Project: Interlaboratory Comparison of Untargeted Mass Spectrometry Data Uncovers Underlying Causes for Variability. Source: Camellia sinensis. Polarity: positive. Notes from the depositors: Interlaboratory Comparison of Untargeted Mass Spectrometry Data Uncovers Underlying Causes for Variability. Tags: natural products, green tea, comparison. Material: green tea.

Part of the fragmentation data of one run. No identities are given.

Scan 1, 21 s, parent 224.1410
+++ (> 30 %): 93.070; 121.065; 165.055
++ (10–30 %): 79.055; 166.058
+ (≤ 10 %): 58.064; 97.970; 101.950; 119.051; 141.960; 164.902; 167.913; 190.935

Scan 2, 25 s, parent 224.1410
+++ (> 30 %): 90.977; 93.071; 121.064; 165.055
++ (10–30 %): 158.965; 166.060
+ (≤ 10 %): 58.064; 79.056; 91.055; 94.073; 97.969; 110.063; 119.051

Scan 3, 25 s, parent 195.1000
+++ (> 30 %): 95.060; 154.135
++ (10–30 %): 113.963; 135.046; 138.066; 154.955; 179.093
+ (≤ 10 %): 60.081; 96.065; 109.960; 113.935; 135.093; 137.070; 155.137; 176.957; 178.962

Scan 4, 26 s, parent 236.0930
+++ (> 30 %): 104.106; 136.930; 149.013
++ (10–30 %): 84.961; 149.001; 152.904; 153.912; 154.957; 162.045; 166.975; 175.920; 176.957; 177.062; 177.915; 177.959; 193.926; 195.924
+ (≤ 10 %): 53.976; 90.979; 113.964; 136.904; 151.956; 155.024; 155.035; 157.905; 158.949; 176.039; 176.084; 177.927; 192.098; 195.937; 195.977; 197.903; 198.965; 219.013; 220.886

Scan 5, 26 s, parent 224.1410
+++ (> 30 %): 165.055
++ (10–30 %): 93.070; 97.969; 121.065; 166.056
+ (≤ 10 %): 58.065; 94.076; 97.976; 112.085; 113.962; 119.051; 133.928; 138.971; 141.937; 142.935; 160.061; 163.976; 165.916; 166.067; 166.958; 168.949; 184.951; 184.968; 188.912; 205.906

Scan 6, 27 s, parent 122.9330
+++ (> 30 %): 79.027; 82.014; 84.011; 84.959; 109.024
++ (10–30 %): 81.044; 82.007; 83.996; 102.027; 112.976
+ (≤ 10 %): 65.041; 67.932; 80.048; 94.965; 98.065

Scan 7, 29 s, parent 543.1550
+++ (> 30 %): 353.091; 434.114
++ (10–30 %): 145.052; 216.976; 222.963; 233.976; 255.068; 263.066; 264.076; 272.068; 277.006; 307.007; 320.983; 337.025; 354.101; 397.039; 435.123; 443.122
+ (≤ 10 %): 186.920; 201.062; 215.967; 223.000; 230.984; 234.977; 248.948; 255.973; 260.964; 279.009; 291.985; 303.010; 345.998; 359.035; 361.030; 381.039; 385.059; 396.040

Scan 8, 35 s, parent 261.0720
+++ (> 30 %): 150.951; 163.959; 229.032
++ (10–30 %): 101.950; 133.949; 134.955; 136.931; 141.010; 162.950; 169.008; 179.963; 181.968; 185.918; 186.957
+ (≤ 10 %): 139.000; 139.015; 142.956; 150.014; 164.964; 166.004; 172.989; 174.953; 175.957; 178.947; 179.930; 181.950; 184.975; 186.942; 189.001; 196.010; 201.039; 213.917; 219.956; 228.994; 230.037; 243.050

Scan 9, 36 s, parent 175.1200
+++ (> 30 %): 97.995; 107.001; 116.006
++ (10–30 %): 76.999; 84.046; 86.004; 108.000; 134.956; 137.003; 158.080
+ (≤ 10 %): 58.987; 67.993; 98.978; 98.996; 106.921; 112.078; 116.970; 117.003; 118.000; 118.083; 118.994; 129.101; 133.949; 134.981; 146.005; 157.010

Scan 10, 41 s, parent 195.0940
+++ (> 30 %): 138.067
++ (10–30 %): 113.965; 118.925; 133.948; 134.956
+ (≤ 10 %): 72.938; 110.072; 113.939; 114.946; 115.940; 136.932; 139.069; 152.946; 154.964

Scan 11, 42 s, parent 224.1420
+++ (> 30 %): 93.070; 121.066; 165.056
+ (≤ 10 %): 79.054; 91.053; 119.050; 122.070; 148.956; 166.059

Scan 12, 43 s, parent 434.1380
+++ (> 30 %): 263.057; 272.066; 344.088; 353.091
++ (10–30 %): 145.055; 150.951; 164.966; 182.036; 207.947; 221.965; 222.973; 229.024; 230.925; 235.946; 254.055; 277.957; 286.985; 306.959; 338.992; 354.103; 375.041; 418.060
+ (≤ 10 %): 85.028; 191.029; 202.972; 222.992; 243.968; 249.949; 250.966; 255.970; 261.931; 285.062; 315.041; 345.964; 417.072; 423.084

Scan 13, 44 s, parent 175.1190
+++ (> 30 %): 107.000; 158.081
++ (10–30 %): 84.045; 97.995; 116.006; 129.103; 130.051; 137.002
+ (≤ 10 %): 76.998; 79.021; 86.003; 107.998; 134.958; 159.086

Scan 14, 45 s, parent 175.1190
+++ (> 30 %): 97.994; 107.000; 116.006; 158.082
++ (10–30 %): 84.045; 86.004; 107.998; 117.002; 134.958; 137.002
+ (≤ 10 %): 67.995; 76.998; 79.022; 96.962; 98.992; 99.990; 108.997; 129.103; 130.050; 138.003; 158.963; 175.116

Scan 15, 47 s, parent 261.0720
+++ (> 30 %): 134.957; 163.959; 179.966; 185.917; 229.033; 243.043
++ (10–30 %): 101.949; 133.949; 136.936; 150.950; 162.945; 167.951; 169.008; 174.955; 175.956; 178.946; 181.970; 182.943; 186.943; 186.957
+ (≤ 10 %): 136.925; 139.000; 142.950; 145.015; 157.036; 164.949; 167.905; 168.919; 169.021; 171.033; 182.902; 184.940; 185.959; 214.948; 242.993; 243.061

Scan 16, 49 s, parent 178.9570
+++ (> 30 %): 97.969; 107.001; 139.001; 141.957
++ (10–30 %): 84.960; 95.975; 97.995; 98.962; 116.006; 120.991; 134.957
+ (≤ 10 %): 54.943; 61.013; 77.001; 79.023; 86.004; 96.937; 96.974; 100.931; 107.996; 108.997; 109.992; 113.022; 113.967; 117.000; 118.001; 118.996; 123.982; 136.076; 136.956; 137.946; 140.944; 157.007; 161.942; 165.017; 178.953

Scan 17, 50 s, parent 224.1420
+++ (> 30 %): 93.072; 165.056
++ (10–30 %): 121.065; 150.953
+ (≤ 10 %): 79.057; 94.073; 97.967; 101.951; 119.048; 133.950; 146.994; 148.959; 153.911; 165.916; 166.056; 166.067; 178.941; 185.898; 209.128

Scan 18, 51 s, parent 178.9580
+++ (> 30 %): 97.970; 107.000; 116.006; 134.956; 139.002; 141.960
++ (10–30 %): 84.959; 95.974; 97.995; 100.930; 108.995; 113.964; 120.992; 140.994
+ (≤ 10 %): 61.010; 74.951; 76.998; 86.004; 90.984; 98.956; 98.964; 98.977; 99.996; 101.947; 107.999; 118.005; 119.051; 123.043; 123.980; 124.075; 136.076; 137.952; 137.965; 139.964; 157.011; 162.974

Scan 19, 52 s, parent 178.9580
+++ (> 30 %): 97.970; 134.957; 139.001; 141.958
++ (10–30 %): 84.961; 86.004; 97.995; 98.961; 100.933; 106.999; 116.005; 120.990; 136.956
+ (≤ 10 %): 61.012; 77.000; 78.998; 79.022; 95.975; 96.962; 100.020; 107.011; 107.996; 109.993; 113.965; 117.005; 120.955; 120.999; 123.975; 137.003; 139.959; 139.991; 140.999; 142.999; 157.014; 162.971; 165.020

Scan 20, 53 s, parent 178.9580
+++ (> 30 %): 97.969; 106.999; 116.007; 134.956; 139.001; 141.959
++ (10–30 %): 84.960; 97.995; 113.964; 120.991
+ (≤ 10 %): 56.941; 76.998; 79.021; 86.006; 95.969; 95.978; 98.964; 98.992; 100.931; 108.004; 108.994; 109.991; 136.933; 136.954; 137.969; 139.964; 140.996; 157.010; 164.071; 165.017; 176.994

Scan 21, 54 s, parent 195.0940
+++ (> 30 %): 133.949; 138.067
++ (10–30 %): 113.965; 118.925; 134.956
+ (≤ 10 %): 72.937; 110.072; 113.939; 114.945; 115.939; 125.069; 135.046; 136.934; 139.070

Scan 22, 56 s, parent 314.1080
+++ (> 30 %): 97.029; 136.062
+ (≤ 10 %): 137.064; 143.016; 161.026; 164.057; 165.020; 178.073; 179.037; 296.082

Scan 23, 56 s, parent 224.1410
+++ (> 30 %): 165.056
++ (10–30 %): 79.054; 93.071; 97.968; 121.065
+ (≤ 10 %): 58.065; 60.081; 101.950; 119.049; 122.069; 133.948; 134.954; 141.957; 146.995; 148.955; 149.022; 150.952; 153.910; 166.056; 183.922

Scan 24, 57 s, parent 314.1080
+++ (> 30 %): 97.029; 136.063
++ (10–30 %): 165.019
+ (≤ 10 %): 137.064; 143.014; 153.019; 161.028; 164.057; 166.023; 178.074; 179.037; 205.014; 205.052; 221.043; 233.045; 248.076; 249.040; 250.093; 277.033; 295.046; 296.081

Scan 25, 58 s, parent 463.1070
+++ (> 30 %): 139.039; 315.049; 417.081; 445.078
++ (10–30 %): 177.019; 355.045; 357.057; 399.070; 418.085; 427.066
+ (≤ 10 %): 140.043; 163.040; 219.029; 245.046; 279.053; 289.033; 307.044; 316.053; 317.062; 327.051; 329.071; 353.031; 353.061; 355.084; 356.051; 371.077; 381.057; 383.073; 385.053; 400.071; 409.058; 410.061; 415.068; 428.065; 446.082; 447.088

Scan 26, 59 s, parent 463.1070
+++ (> 30 %): 139.039; 177.018; 315.050; 417.082; 445.075
++ (10–30 %): 279.052; 355.045; 357.060; 371.077; 385.055; 399.070; 409.054; 418.084; 427.066; 446.080
+ (≤ 10 %): 140.043; 163.039; 217.047; 219.029; 245.044; 257.046; 289.034; 297.061; 307.048; 316.051; 327.047; 329.069; 337.053; 355.080; 356.048; 358.064; 381.064; 387.069; 415.068; 419.087; 428.070

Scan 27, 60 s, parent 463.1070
+++ (> 30 %): 139.040; 315.050; 417.081; 445.076
++ (10–30 %): 177.019; 355.045; 357.060; 371.076; 385.055; 399.071; 418.084; 427.066
+ (≤ 10 %): 140.043; 163.038; 219.030; 245.045; 279.049; 289.036; 307.048; 316.052; 327.050; 329.063; 353.021; 355.082; 356.050; 358.064; 367.048; 372.080; 381.059; 383.076; 400.076; 401.081; 409.053; 419.088; 428.069; 446.080

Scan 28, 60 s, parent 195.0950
+++ (> 30 %): 133.949; 138.066
++ (10–30 %): 113.963; 118.925; 134.957
+ (≤ 10 %): 72.935; 110.072; 135.038; 135.046; 136.932; 139.070; 155.973

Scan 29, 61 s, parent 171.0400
+++ (> 30 %): 89.940; 96.961; 109.030; 112.956; 128.951; 130.967; 153.019
++ (10–30 %): 97.963; 107.014; 125.025; 127.039; 129.952
+ (≤ 10 %): 71.929; 72.936; 81.036; 89.071; 110.033; 111.984; 113.958; 114.970; 128.043; 131.934; 131.965; 135.006; 154.021

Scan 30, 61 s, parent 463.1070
+++ (> 30 %): 139.040; 315.050; 417.082; 445.075
++ (10–30 %): 177.018; 355.046; 357.060; 371.076; 399.073; 409.058; 418.086; 427.066; 446.078
+ (≤ 10 %): 140.043; 163.040; 219.027; 245.043; 279.048; 289.036; 307.043; 316.049; 327.050; 329.064; 339.049; 355.085; 356.047; 358.060; 372.080; 383.074; 385.052; 400.068; 410.065; 419.085; 428.070; 447.089

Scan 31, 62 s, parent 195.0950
+++ (> 30 %): 133.950; 138.067
++ (10–30 %): 113.964; 118.926; 134.957
+ (≤ 10 %): 72.937; 110.071; 135.046; 135.944; 136.932; 139.068; 155.978

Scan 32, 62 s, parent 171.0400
+++ (> 30 %): 89.940; 96.961; 109.029; 112.957; 128.951; 130.967; 153.019
++ (10–30 %): 71.929; 81.033; 107.013; 113.962; 125.023; 127.039
+ (≤ 10 %): 55.932; 72.045; 72.936; 81.025; 87.907; 87.945; 89.067; 90.942; 97.963; 111.986; 129.954; 131.931; 131.968; 133.948; 135.010; 154.022

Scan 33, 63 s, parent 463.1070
+++ (> 30 %): 139.040; 315.048; 355.047; 417.084; 445.077
++ (10–30 %): 177.019; 357.061; 371.074; 385.058; 399.076; 409.060; 418.082; 427.063; 446.079
+ (≤ 10 %): 140.047; 178.024; 203.036; 219.031; 221.053; 233.043; 245.044; 279.049; 289.035; 289.073; 303.047; 307.046; 316.035; 316.056; 327.054; 353.067; 356.048; 358.060; 381.063; 383.077; 419.079; 427.082

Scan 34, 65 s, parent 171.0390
+++ (> 30 %): 89.940; 96.962; 109.029; 112.956; 127.039; 130.967; 153.018
++ (10–30 %): 81.034; 107.014; 125.023; 128.951
+ (≤ 10 %): 71.930; 72.937; 97.962; 113.962; 128.043; 129.952; 135.007; 154.019; 154.029

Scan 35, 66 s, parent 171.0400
+++ (> 30 %): 89.941; 96.961; 109.030; 112.957; 127.039; 128.951; 130.967; 153.019
++ (10–30 %): 71.929; 81.033; 107.013; 125.024; 154.021
+ (≤ 10 %): 72.937; 90.940; 97.028; 97.962; 110.030; 113.964; 128.042; 129.953; 131.931; 131.970; 135.010; 158.079

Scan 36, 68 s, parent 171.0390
+++ (> 30 %): 89.940; 96.962; 112.957; 128.951; 130.967; 153.019
++ (10–30 %): 109.028; 125.024; 127.039
+ (≤ 10 %): 70.957; 71.929; 72.937; 81.035; 89.072; 90.942; 107.014; 111.985; 113.963; 129.951; 131.929; 131.968; 158.080

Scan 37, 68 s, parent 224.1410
+++ (> 30 %): 93.071; 121.065; 165.055
++ (10–30 %): 166.056
+ (≤ 10 %): 60.081; 79.054; 91.054; 97.968; 101.951; 119.049; 141.960; 148.958; 150.949; 167.913

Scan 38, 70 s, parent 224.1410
+++ (> 30 %): 121.066; 165.055
++ (10–30 %): 93.070; 97.969
+ (≤ 10 %): 79.054; 91.054; 101.950; 119.050; 122.068; 141.934; 141.960; 147.000; 166.056

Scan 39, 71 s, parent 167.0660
+++ (> 30 %): 96.962; 124.051; 128.951; 149.046
++ (10–30 %): 84.960; 123.066; 124.958
+ (≤ 10 %): 55.934; 87.945; 94.966; 96.057; 97.963; 102.933; 111.987; 113.965; 114.970; 125.055; 125.958; 126.956; 129.950; 150.037; 150.951; 153.019

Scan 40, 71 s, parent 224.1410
+++ (> 30 %): 93.070; 121.065; 165.056
++ (10–30 %): 97.969; 166.059
+ (≤ 10 %): 58.065; 79.056; 94.073; 101.952; 137.965; 141.959; 167.067; 187.020; 205.013; 209.070
